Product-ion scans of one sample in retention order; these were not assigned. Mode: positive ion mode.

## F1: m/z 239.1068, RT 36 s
moz = { 84.086,86.102,91.061,95.056,110.075,119.054,123.050,124.054,129.107,130.092,134.067,136.081,137.086,146.063,147.049,147.113,162.061,165.060,179.061,182.084,193.141,224.097 };
ab = { 9.8,2.1,11.8,5.7,3.1,25.7,26.9,2.1,3.0,4.1,1.9,100.0,6.9,3.3,10.8,2.2,6.4,20.4,5.3,5.7,2.0,2.2 };

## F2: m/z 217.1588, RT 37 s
moz = { 70.072,72.087,73.090,74.066,84.051,84.086,84.968,86.101,90.071,91.059,107.054,110.078,116.076,118.091,119.026,129.008,129.108,130.092,131.010,136.935,139.091,147.015 };
ab = { 20.3,100.0,2.9,7.6,8.1,42.6,4.3,4.6,2.6,2.7,3.0,6.2,14.4,7.1,6.2,5.0,8.9,13.2,4.3,3.0,3.0,3.4 };

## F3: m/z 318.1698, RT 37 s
moz = { 70.071,72.087,84.051,84.088,86.102,102.061,110.077,116.077,129.107,130.055,130.091,133.067,137.051,143.123,147.081,155.086,157.139,158.095,173.136,187.075,188.079,201.093 };
ab = { 15.5,35.9,46.1,55.0,100.0,24.1,19.9,18.2,73.3,39.6,38.8,13.3,22.1,51.4,17.5,14.5,29.8,16.2,15.8,27.6,13.4,35.8 };

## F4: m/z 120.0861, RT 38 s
moz = { 77.045,78.047,91.060,92.065,93.074,95.055,102.052,103.060,104.063,105.050,106.054,118.069,120.086 };
ab = { 22.8,3.5,51.9,3.4,6.9,34.4,12.8,100.0,8.6,88.6,8.7,11.7,17.7 };

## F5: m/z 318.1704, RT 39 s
moz = { 72.087,84.050,84.087,86.103,102.061,116.075,120.086,129.107,130.055,130.092,143.123,147.082,155.086,157.139,166.088,173.132,187.075,187.149,201.092,201.126,215.142,217.121 };
ab = { 32.4,43.9,40.2,100.0,25.7,11.7,36.6,70.6,50.3,17.4,53.6,17.1,16.1,25.9,14.4,12.5,27.0,27.0,29.0,14.4,15.3,16.3 };

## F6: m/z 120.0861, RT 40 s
moz = { 65.046,70.073,77.045,78.049,80.056,91.060,92.065,93.063,94.069,95.055,96.060,102.052,103.060,104.061,105.050,106.054,118.070,120.086 };
ab = { 2.0,1.5,38.3,2.4,1.5,46.4,4.6,4.1,1.7,25.1,2.4,8.6,100.0,8.5,76.5,6.4,12.3,15.6 };

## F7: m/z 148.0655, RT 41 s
moz = { 67.062,77.046,84.051,84.087,85.091,86.999,91.060,95.055,100.116,102.061,103.060,105.050,120.083,128.027 };
ab = { 3.1,8.0,69.2,100.0,5.8,3.5,9.4,3.8,5.3,3.2,23.3,24.0,3.8,3.2 };

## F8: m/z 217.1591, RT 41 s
moz = { 60.051,70.072,72.088,73.089,74.066,84.087,84.964,86.102,98.979,101.013,110.078,116.076,117.081,118.091,129.013,129.110,130.091,131.007,132.106,147.018,156.109,173.131 };
ab = { 1.7,8.0,100.0,4.5,2.5,10.8,1.4,13.4,1.3,1.6,2.8,14.8,1.5,5.7,1.8,1.9,1.9,1.5,2.5,1.5,1.3,1.8 };

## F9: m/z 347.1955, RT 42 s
moz = { 72.087,74.067,84.049,84.086,86.103,101.077,102.061,120.086,129.108,130.055,136.068,143.124,147.081,147.118,165.058,166.091,167.093,171.155,173.133,182.084,184.068,187.147 };
ab = { 17.9,9.2,11.3,20.4,38.8,9.9,8.6,100.0,41.5,23.4,36.6,14.9,11.8,10.4,12.7,68.4,10.1,10.3,21.3,13.0,27.0,12.7 };

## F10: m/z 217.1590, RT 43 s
moz = { 60.052,70.072,72.088,73.090,84.052,84.087,84.967,86.103,103.060,110.077,116.076,117.079,118.092,119.026,120.087,125.074,128.112,129.106,130.092,132.109,173.135,202.104 };
ab = { 1.4,8.8,100.0,2.8,1.7,6.3,2.5,20.6,1.3,2.6,19.8,1.6,5.8,1.4,1.4,1.1,2.8,1.9,2.3,6.9,3.9,1.7 };

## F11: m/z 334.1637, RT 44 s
moz = { 72.088,84.088,86.102,102.059,120.086,121.089,126.060,129.107,130.054,130.092,131.057,150.065,159.081,166.091,167.094,171.081,171.154,173.132,183.116,187.112,189.090,200.134 };
ab = { 13.1,8.1,16.4,5.8,100.0,50.9,6.8,6.8,7.3,5.9,7.6,6.4,5.1,43.3,28.4,5.3,5.0,11.8,5.6,4.6,11.2,10.0 };

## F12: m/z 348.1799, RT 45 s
moz = { 72.088,84.050,84.086,86.103,102.061,120.086,129.108,130.055,130.091,136.069,147.081,148.066,165.060,166.090,171.154,173.132,182.085,184.067,187.150,201.130,213.090,231.102 };
ab = { 23.2,13.2,20.2,23.2,8.6,100.0,28.6,21.3,10.3,23.4,13.6,9.2,14.2,42.3,10.0,25.1,10.1,17.3,13.7,12.0,9.8,10.0 };

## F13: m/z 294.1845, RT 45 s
moz = { 84.050,84.087,86.103,88.046,107.054,110.076,120.086,121.089,123.048,129.106,130.055,130.092,136.081,137.083,138.061,147.118,150.064,166.091,182.085,230.143,240.058,277.156 };
ab = { 7.6,72.6,9.2,7.9,11.3,7.0,100.0,9.9,9.5,13.8,17.5,7.9,37.0,7.9,8.5,7.8,9.2,27.1,6.9,11.1,7.0,8.0 };

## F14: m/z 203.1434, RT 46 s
moz = { 69.077,70.075,83.067,84.051,84.087,86.103,87.107,91.061,103.060,110.030,110.078,120.085,130.089,132.107,144.071,148.068,157.137,158.124,174.989,184.973 };
ab = { 2.6,3.6,3.5,5.1,12.7,100.0,3.7,2.6,3.6,2.3,6.5,3.5,3.4,18.5,2.4,2.4,2.8,5.7,4.0,4.7 };

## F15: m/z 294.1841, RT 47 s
moz = { 84.049,84.087,86.103,88.047,103.059,110.076,119.059,120.085,121.089,129.109,130.055,130.091,131.056,136.080,147.081,147.118,156.081,165.060,166.092,182.087,230.143,240.058 };
ab = { 6.6,65.9,13.0,9.9,6.4,11.8,7.2,100.0,8.2,10.3,11.0,13.3,6.4,49.6,12.2,7.8,7.3,12.2,16.9,9.8,6.7,6.8 };

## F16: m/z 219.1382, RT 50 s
moz = { 60.053,69.078,72.088,73.091,74.067,84.087,86.103,87.106,110.077,118.090,120.088,126.094,128.112,130.069,132.049,132.107,158.065,173.131 };
ab = { 7.0,2.5,52.3,3.7,3.0,6.1,100.0,4.6,5.3,2.0,3.1,1.8,5.4,1.5,1.8,29.6,2.1,6.1 };

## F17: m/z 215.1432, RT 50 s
moz = { 70.070,72.088,84.087,84.966,86.102,98.064,102.976,110.075,116.076,117.079,118.093,120.087,129.107,132.108,156.080,197.109,215.143 };
ab = { 26.3,100.0,9.6,10.3,9.8,2.8,4.7,9.3,91.0,5.6,7.1,3.6,5.8,3.9,5.1,3.3,2.9 };

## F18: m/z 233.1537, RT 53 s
moz = { 69.077,74.067,84.051,84.088,86.102,87.105,101.077,110.076,113.076,120.086,124.116,126.133,129.107,132.107,140.007,142.127,143.124,169.137,187.149,198.939,216.944,233.150 };
ab = { 8.9,84.4,4.4,15.5,100.0,4.3,5.2,12.3,4.3,9.3,3.8,7.2,7.4,31.7,3.6,11.4,4.0,4.4,18.9,4.8,3.8,3.5 };

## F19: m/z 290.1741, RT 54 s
moz = { 72.088,74.066,84.087,86.103,110.078,112.093,118.092,120.073,120.086,130.056,136.083,142.129,143.123,145.101,156.083,159.083,171.155,173.134,175.124,187.150,189.128,271.182 };
ab = { 44.0,9.8,30.5,100.0,16.1,12.3,14.6,10.4,11.3,12.5,11.0,10.8,69.6,19.2,11.5,10.3,27.2,28.0,31.1,25.9,20.3,10.3 };

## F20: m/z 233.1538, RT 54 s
moz = { 69.077,72.088,74.066,84.052,84.087,86.103,87.105,110.080,113.077,120.086,126.096,128.113,129.113,130.093,132.107,142.127,143.122,156.083,169.137,187.148,198.936,216.943 };
ab = { 12.4,5.0,88.6,3.3,9.9,100.0,8.6,8.3,3.4,9.9,4.8,3.9,3.2,6.4,34.1,16.7,3.1,4.2,8.4,16.1,4.9,7.4 };

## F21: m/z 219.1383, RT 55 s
moz = { 60.051,72.087,84.086,86.102,110.080,120.085,128.112,130.070,132.049,132.107,133.113,155.120,156.080,157.081,158.067,172.104,173.133,174.992 };
ab = { 8.3,21.4,3.2,100.0,3.3,7.8,11.8,4.4,7.0,38.5,4.5,4.0,3.6,5.9,3.4,3.3,8.5,3.4 };

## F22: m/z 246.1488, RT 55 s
moz = { 72.087,84.086,85.046,86.103,87.062,96.087,98.030,110.029,110.077,113.113,120.087,124.045,129.107,130.093,132.106,141.107,143.123,155.125,166.092,183.118,187.113,212.097 };
ab = { 12.7,17.2,13.9,55.8,9.1,7.9,11.1,57.8,9.4,42.1,26.8,13.8,7.4,9.2,5.9,100.0,26.9,5.0,45.1,5.1,7.5,15.3 };

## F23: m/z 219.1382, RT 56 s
moz = { 60.053,70.074,72.086,84.087,86.102,87.107,107.053,110.076,118.090,120.086,130.071,132.046,132.107,156.083,173.134 };
ab = { 8.2,3.7,23.9,12.5,100.0,6.3,4.5,8.0,3.9,6.3,4.7,7.2,41.9,3.7,5.0 };

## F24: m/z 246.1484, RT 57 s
moz = { 70.072,72.086,84.050,84.086,85.046,86.102,87.062,98.030,110.029,110.077,113.113,120.086,124.044,129.108,130.093,141.107,143.122,155.122,166.090,167.095,187.114,212.098 };
ab = { 9.8,7.6,8.2,10.1,15.4,73.5,14.8,10.4,51.7,10.6,51.8,17.0,17.1,11.3,7.6,100.0,27.6,12.0,42.8,5.6,11.0,9.4 };

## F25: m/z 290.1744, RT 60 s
moz = { 70.072,72.087,75.063,84.087,86.102,87.106,102.061,110.077,120.071,129.108,130.091,136.082,143.123,156.084,159.081,171.155,173.133,175.123,181.104,184.978,189.127,229.105 };
ab = { 8.6,40.6,5.4,12.7,100.0,5.2,8.9,8.8,9.7,9.4,6.0,8.2,95.1,6.1,5.2,15.9,35.8,10.4,9.1,5.2,7.4,10.1 };

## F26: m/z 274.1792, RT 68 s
moz = { 70.073,72.086,84.050,84.087,86.102,87.105,110.077,116.077,120.086,129.108,130.090,132.107,146.063,155.122,157.138,173.094,175.125,198.937,215.140,216.946,234.956,252.966 };
ab = { 16.1,7.6,6.7,10.8,100.0,5.9,10.7,6.9,7.9,21.9,6.5,14.8,6.4,12.6,41.1,9.1,6.4,13.3,7.1,17.0,68.8,14.7 };

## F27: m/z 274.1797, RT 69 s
moz = { 70.071,84.087,86.103,87.108,110.076,112.091,116.078,120.086,127.093,129.111,130.057,130.092,132.107,143.124,157.139,173.136,175.124,198.935,216.946,234.956,235.954,252.965 };
ab = { 5.7,13.5,100.0,7.1,7.6,8.0,10.3,9.6,8.9,12.5,5.5,6.9,12.8,5.8,39.8,5.9,9.0,12.9,23.0,77.8,5.5,10.4 };

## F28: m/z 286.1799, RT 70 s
moz = { 70.071,72.087,84.051,84.085,86.103,102.061,110.077,118.070,130.067,141.108,143.122,144.087,146.065,157.081,159.095,170.062,175.118,188.076,189.079,215.144,234.957,263.909 };
ab = { 38.5,21.8,10.8,22.6,65.4,10.1,21.9,15.7,10.1,16.2,17.2,40.9,100.0,10.6,22.6,9.9,10.1,87.4,25.6,48.2,11.7,18.0 };

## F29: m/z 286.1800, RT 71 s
moz = { 70.071,72.088,84.087,86.102,110.077,116.075,118.071,129.106,130.070,141.106,143.078,143.122,144.085,146.065,147.069,159.097,170.066,185.170,188.075,189.079,215.143,263.909 };
ab = { 22.2,22.0,10.9,55.0,20.8,13.5,13.4,19.6,10.9,13.1,9.8,11.1,23.9,100.0,12.1,25.7,9.0,10.9,94.8,22.2,57.0,9.4 };

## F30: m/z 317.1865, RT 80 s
moz = { 70.072,72.087,84.051,84.087,86.102,124.044,132.109,141.106,143.123,152.040,155.124,158.097,170.051,171.117,185.170,187.076,197.131,200.144,201.127,215.144,216.150,217.121 };
ab = { 30.9,14.8,24.5,15.3,100.0,32.8,19.3,16.9,29.1,15.7,17.1,16.4,17.2,16.7,17.0,15.3,16.3,14.9,20.2,66.5,15.9,25.7 };

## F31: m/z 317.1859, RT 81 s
moz = { 70.072,72.088,84.051,84.086,86.102,110.076,116.075,124.044,132.089,132.105,141.072,141.106,143.122,155.122,170.047,183.116,187.075,197.133,201.127,215.143,216.147,217.123 };
ab = { 36.6,27.1,24.1,16.0,100.0,14.5,16.8,44.1,13.5,17.3,24.8,14.2,28.5,19.0,23.6,16.4,18.0,23.3,22.4,75.6,14.2,20.5 };

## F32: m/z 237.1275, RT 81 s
moz = { 70.072,84.087,86.102,93.077,103.060,105.051,110.077,112.093,120.086,121.089,129.107,136.080,147.119,167.924,183.915,185.934,197.131,198.937,203.942,216.944,218.945,234.955 };
ab = { 3.1,4.8,2.1,2.7,17.2,1.9,5.5,1.6,100.0,5.0,3.9,2.1,2.0,1.6,2.7,2.3,1.7,3.7,3.7,6.1,1.8,16.1 };

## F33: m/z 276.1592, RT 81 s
moz = { 84.088,86.102,91.061,110.073,116.075,117.070,119.053,120.086,129.106,132.107,136.081,143.123,144.106,146.016,157.140,164.029,189.129,198.934,216.945,234.955,236.957,252.967 };
ab = { 14.5,96.5,13.9,6.8,14.1,11.2,14.6,7.1,6.4,40.7,50.5,32.6,7.1,10.7,25.5,6.3,14.2,21.2,22.0,100.0,10.7,24.1 };

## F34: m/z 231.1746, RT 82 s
moz = { 69.078,70.071,72.089,74.067,84.050,84.088,86.102,120.090,129.108,130.071,158.071,170.064,174.990,198.932 };
ab = { 17.4,6.5,4.8,13.6,5.8,31.1,100.0,4.6,17.5,12.2,5.7,6.6,5.4,4.8 };

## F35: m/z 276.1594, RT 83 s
moz = { 84.086,86.103,91.060,110.076,116.076,117.072,119.055,120.085,128.008,129.110,132.108,136.081,143.123,145.064,157.138,164.030,189.127,198.934,216.946,234.956,235.960,252.967 };
ab = { 16.1,70.8,11.5,10.2,22.6,14.0,19.8,6.9,11.4,7.1,47.2,78.7,29.4,9.2,14.6,7.0,11.7,14.4,30.7,100.0,10.0,24.5 };

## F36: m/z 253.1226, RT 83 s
moz = { 84.087,86.102,103.062,107.055,110.078,120.086,121.089,129.109,131.054,132.086,136.079,137.052,149.066,156.082,166.091,167.095,198.936,216.946,217.948,234.955,235.955,236.953 };
ab = { 8.8,3.8,7.7,3.9,10.0,97.9,8.0,5.4,3.6,3.9,7.0,11.5,4.8,5.1,12.9,5.4,25.8,25.3,3.5,100.0,12.1,7.9 };

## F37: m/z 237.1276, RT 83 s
moz = { 84.051,84.088,93.075,95.055,103.059,107.056,110.078,112.094,120.086,121.088,128.006,129.109,167.923,168.933,183.917,185.108,198.933,200.928,203.944,204.952,216.944,234.954 };
ab = { 3.6,15.6,4.3,2.6,13.4,5.2,7.7,2.7,100.0,5.2,3.6,5.2,3.1,3.0,4.1,3.3,8.4,2.7,3.1,2.9,7.2,28.6 };

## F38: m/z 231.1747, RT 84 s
moz = { 69.076,70.073,72.087,74.067,84.054,84.086,86.102,110.077,115.060,120.084,129.107,130.068,130.088,132.089,132.111,136.937,142.071,150.064,159.096,191.947,200.951,216.946 };
ab = { 11.5,4.8,7.4,6.0,3.1,11.5,100.0,3.5,3.4,3.3,7.0,2.5,3.6,4.6,2.5,2.3,2.6,2.2,4.4,2.7,3.4,2.6 };

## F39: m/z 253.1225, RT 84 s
moz = { 70.072,72.089,84.051,84.086,86.103,88.045,103.061,110.077,120.086,121.089,129.109,131.056,136.082,137.053,166.091,198.936,207.119,216.946,218.945,234.955,235.959,236.953 };
ab = { 3.7,5.2,4.3,7.8,3.6,4.7,6.9,12.9,100.0,8.0,11.3,3.6,5.5,11.3,15.3,18.1,7.4,19.6,4.4,81.8,5.9,5.5 };

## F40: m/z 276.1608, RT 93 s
moz = { 84.087,86.102,91.059,100.081,110.077,116.077,117.070,118.091,119.054,120.085,132.108,136.081,143.123,175.093,189.128,198.936,216.945,234.956,235.956,236.954,252.966,259.147 };
ab = { 15.2,17.2,31.5,17.7,8.3,20.6,8.5,9.6,18.7,16.6,8.1,100.0,17.0,15.1,8.7,17.3,28.3,98.6,8.1,7.4,19.8,12.6 };

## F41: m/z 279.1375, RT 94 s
moz = { 70.072,84.087,86.102,91.060,100.081,110.076,116.076,118.073,118.092,119.055,120.056,120.084,123.084,129.106,136.080,137.084,169.938,175.093,200.071,235.959,236.952,263.910 };
ab = { 5.3,4.1,3.6,21.5,9.7,4.2,21.3,2.8,7.3,19.4,1.8,6.7,6.8,2.0,100.0,8.2,2.0,1.9,2.2,1.9,1.9,2.7 };

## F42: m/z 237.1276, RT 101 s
moz = { 70.072,84.052,84.088,93.076,103.059,107.055,110.076,116.077,120.086,121.089,129.105,131.054,156.978,166.091,174.990,175.124,185.108,198.935,201.925,203.944,216.946,234.955 };
ab = { 3.1,2.3,6.1,2.1,7.2,4.3,2.8,4.4,100.0,5.7,2.9,5.1,2.5,17.2,3.0,2.9,2.4,8.8,3.2,3.8,6.5,33.2 };

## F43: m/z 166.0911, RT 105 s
moz = { 79.060,84.965,93.075,102.974,103.059,104.065,105.050,115.060,120.086,121.091,124.978,130.071,133.987,138.964,142.989 };
ab = { 4.0,100.0,5.6,9.7,40.5,4.2,5.6,4.4,45.7,5.0,3.9,6.9,3.8,4.0,7.3 };

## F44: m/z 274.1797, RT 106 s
moz = { 70.071,72.087,84.050,84.087,86.102,91.060,100.081,110.077,116.076,118.090,120.085,129.108,156.081,157.101,158.929,175.091,194.158,198.934,216.945,234.955,252.966,259.152 };
ab = { 4.7,14.9,4.9,8.1,9.3,9.1,24.1,8.0,14.2,13.4,11.6,45.7,7.2,5.2,4.1,8.3,4.2,19.8,21.7,100.0,15.9,5.1 };

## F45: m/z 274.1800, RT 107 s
moz = { 70.071,72.088,84.087,86.103,91.060,100.081,110.077,116.075,118.091,120.087,129.107,130.090,136.077,143.125,156.082,157.101,158.931,198.935,216.943,234.956,252.966,259.148 };
ab = { 10.8,29.1,14.5,17.1,8.7,19.7,6.8,20.4,30.5,18.1,75.0,6.6,5.4,5.3,7.5,8.0,6.6,14.5,24.7,100.0,13.4,5.3 };

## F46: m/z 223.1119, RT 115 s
moz = { 72.088,84.087,103.060,107.064,108.074,110.079,120.086,121.088,129.109,130.071,131.012,156.979,166.091,166.965,169.069,174.991,176.986,184.972,185.087,186.094,187.097,221.060 };
ab = { 4.0,9.2,16.4,13.9,33.7,5.1,100.0,8.9,4.7,9.0,4.3,4.2,7.6,4.0,4.3,11.4,4.8,6.9,41.3,45.2,5.8,6.1 };

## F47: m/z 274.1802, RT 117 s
moz = { 70.071,72.088,84.086,86.104,91.059,107.053,110.077,115.091,116.076,118.091,129.107,130.092,130.112,132.108,136.083,142.023,156.083,198.935,216.946,234.956,236.956,252.966 };
ab = { 7.5,38.5,6.4,8.9,2.8,3.3,10.6,5.0,17.8,7.1,100.0,2.9,7.7,7.4,2.8,3.8,4.5,19.2,20.1,78.9,3.2,16.4 };

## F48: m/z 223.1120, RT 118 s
moz = { 84.088,103.061,107.066,108.073,120.086,121.091,136.082,146.068,166.091,169.067,174.989,176.984,184.975,185.085,186.094,187.096,188.096,194.995,205.136,221.063 };
ab = { 5.1,5.2,7.3,28.9,100.0,4.9,3.2,2.9,7.3,3.2,4.4,4.4,3.7,22.3,41.1,4.8,2.9,2.9,3.3,6.6 };

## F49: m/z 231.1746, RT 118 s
moz = { 69.076,70.072,71.074,72.087,73.092,84.086,84.966,86.102,87.107,110.077,116.076,117.080,118.089,120.087,130.071,132.108,136.082,216.942 };
ab = { 4.5,17.4,3.9,51.3,4.5,2.2,3.4,100.0,8.8,2.8,39.5,5.3,2.8,3.1,3.7,9.3,2.4,3.8 };

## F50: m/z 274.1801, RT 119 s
moz = { 70.072,72.088,84.052,84.088,84.967,86.102,110.077,115.093,116.076,117.076,118.092,120.083,129.108,130.111,132.108,157.106,157.138,198.937,216.945,234.956,235.959,252.963 };
ab = { 7.8,37.8,4.9,9.7,4.6,6.7,9.2,5.4,15.0,3.6,7.3,4.0,100.0,9.8,4.9,3.7,5.2,7.1,11.6,61.0,4.9,10.5 };

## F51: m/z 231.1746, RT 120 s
moz = { 69.077,70.072,72.087,73.090,84.087,86.102,87.105,110.078,116.076,117.080,118.092,120.087,130.094,132.107,141.029,156.080 };
ab = { 2.1,15.5,48.9,2.5,6.4,100.0,4.6,3.2,42.0,3.1,4.4,2.7,3.4,5.1,2.0,2.0 };

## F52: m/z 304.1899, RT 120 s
moz = { 70.073,72.088,84.087,86.103,87.060,87.106,104.058,110.077,114.097,116.076,126.096,127.093,129.109,130.092,136.079,156.081,159.118,169.134,185.169,187.107,245.897,263.909 };
ab = { 5.7,19.0,8.6,29.4,3.3,4.2,5.5,8.0,15.6,4.6,13.6,3.3,21.8,5.5,4.5,5.3,100.0,3.5,6.0,3.7,5.5,19.3 };

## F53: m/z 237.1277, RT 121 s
moz = { 84.050,84.087,110.077,116.076,120.086,121.087,129.108,131.054,132.084,166.092,168.928,169.933,174.988,183.917,185.933,192.102,198.934,201.924,203.942,213.928,216.945,234.956 };
ab = { 5.9,15.8,29.5,6.6,66.4,5.8,11.4,5.8,15.0,17.1,13.8,6.2,8.0,8.0,11.0,7.4,25.2,6.1,5.9,10.3,22.1,100.0 };

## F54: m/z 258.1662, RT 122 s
moz = { 70.072,83.067,84.052,84.088,84.967,86.103,110.077,120.086,129.108,130.093,132.107,143.124,156.082,158.933,187.148,194.914,198.935,212.922,216.945,234.956,248.943,252.958 };
ab = { 9.2,5.9,18.8,28.2,12.8,38.7,13.1,7.6,20.8,11.1,30.0,10.7,5.9,12.3,6.3,5.8,16.0,11.9,23.5,100.0,9.6,10.5 };

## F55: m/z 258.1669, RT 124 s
moz = { 84.052,84.087,84.965,86.103,110.076,127.088,129.107,130.056,130.090,132.107,143.123,147.117,158.935,198.936,212.923,216.942,234.956,235.956,236.956,244.166,248.943,252.965 };
ab = { 16.2,32.3,10.2,55.1,16.6,9.9,9.8,8.0,7.7,28.1,23.1,10.4,9.5,15.6,16.6,12.3,100.0,7.8,6.8,8.2,7.0,16.8 };

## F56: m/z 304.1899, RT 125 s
moz = { 72.087,84.086,86.102,87.061,104.057,110.077,114.097,116.074,120.086,126.097,129.107,132.104,133.038,145.104,150.080,159.118,160.121,185.168,203.145,213.163,245.892,263.906 };
ab = { 27.4,8.3,42.8,7.4,4.2,7.1,18.5,5.7,6.8,9.3,25.2,4.8,5.3,3.8,4.3,100.0,9.6,15.9,6.3,3.8,4.4,15.3 };

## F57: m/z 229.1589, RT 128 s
moz = { 69.077,70.072,72.088,84.086,86.103,87.105,110.076,116.076,117.079,118.090,120.086,126.100,139.969,156.983,174.992,176.988,200.951 };
ab = { 5.9,25.0,10.3,3.6,100.0,1.5,7.6,86.0,5.2,1.8,1.6,1.6,1.3,1.3,1.4,1.3,2.3 };

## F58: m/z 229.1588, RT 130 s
moz = { 69.077,70.072,72.087,84.087,85.081,86.102,87.107,103.057,110.076,116.076,117.079,118.092,120.089,126.061,129.107,147.119,158.976,174.990,194.916 };
ab = { 10.0,37.6,8.2,1.7,1.5,100.0,3.9,1.6,8.0,97.9,5.8,1.6,2.6,1.3,3.1,1.4,1.7,1.6,1.8 };

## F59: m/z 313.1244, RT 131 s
moz = { 70.073,84.088,84.966,86.103,91.060,104.059,110.077,119.055,120.085,129.108,133.038,136.082,137.085,147.116,165.058,173.133,204.139,215.144,259.153,260.930,276.918,294.923 };
ab = { 11.8,11.8,5.9,6.2,16.2,6.8,10.7,15.8,12.5,19.2,5.7,100.0,5.7,7.0,8.1,7.2,6.3,8.1,4.5,5.3,8.0,20.8 };

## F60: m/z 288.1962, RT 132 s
moz = { 70.072,72.088,74.066,84.049,84.087,86.104,102.059,110.074,116.075,117.080,118.092,129.107,131.090,132.108,143.123,144.127,146.064,173.096,189.128,244.944,245.894,263.907 };
ab = { 14.9,39.9,12.3,6.1,18.1,17.4,10.7,14.9,15.1,6.2,7.6,31.0,7.5,23.4,100.0,7.2,8.1,18.7,6.7,8.7,6.5,23.8 };

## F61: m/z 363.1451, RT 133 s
moz = { 84.050,84.088,86.041,86.102,110.076,111.061,120.086,132.085,132.107,136.082,140.076,141.107,144.085,150.061,159.098,184.110,186.129,223.160,260.106,278.118,304.097,305.097 };
ab = { 12.1,8.0,9.4,15.9,17.0,5.6,14.3,6.3,12.8,6.5,14.2,11.8,7.9,6.4,9.8,11.2,9.5,6.7,35.0,41.9,100.0,10.3 };

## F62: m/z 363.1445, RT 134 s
moz = { 72.087,84.052,86.040,86.103,110.077,120.087,127.092,129.108,132.107,140.076,148.066,150.062,159.096,184.114,185.095,186.127,200.133,223.160,260.108,278.119,304.097,305.100 };
ab = { 10.2,12.6,10.2,34.7,17.3,25.1,9.1,9.6,8.5,28.4,12.1,9.6,11.7,8.3,11.1,14.6,8.5,13.3,34.8,40.5,100.0,16.7 };

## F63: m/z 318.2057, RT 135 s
moz = { 72.088,74.067,84.052,84.085,86.101,101.076,110.077,110.102,116.077,120.086,128.113,129.109,132.108,141.070,143.124,144.086,146.065,155.123,159.097,173.133,174.136,211.090 };
ab = { 17.0,8.5,9.1,6.4,13.1,8.2,12.0,5.2,6.4,5.1,25.2,10.2,7.6,6.4,13.5,5.8,6.3,7.5,5.9,100.0,7.4,6.4 };

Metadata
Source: Mus musculus
Mass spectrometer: impact
Preparation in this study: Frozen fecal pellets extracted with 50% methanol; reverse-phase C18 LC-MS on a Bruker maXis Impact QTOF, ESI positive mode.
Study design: Fecal metabolomics of mice infected with Trypanosoma cruzi (Chagas disease model) compared with uninfected mice. Feces were collected repeatedly from before infection up to 90 days post-infection.
Method: LC-MS C18 positive ESI, maXis Impact
Time: day 17 post-infection
Material: feces
Latitude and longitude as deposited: 32.84 N, 117.26 W
Treatment: Trypanosoma cruzi infection (CL+Luc)
Extract: 50% methanol
Infection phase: post
Health: Chagas disease (infected)
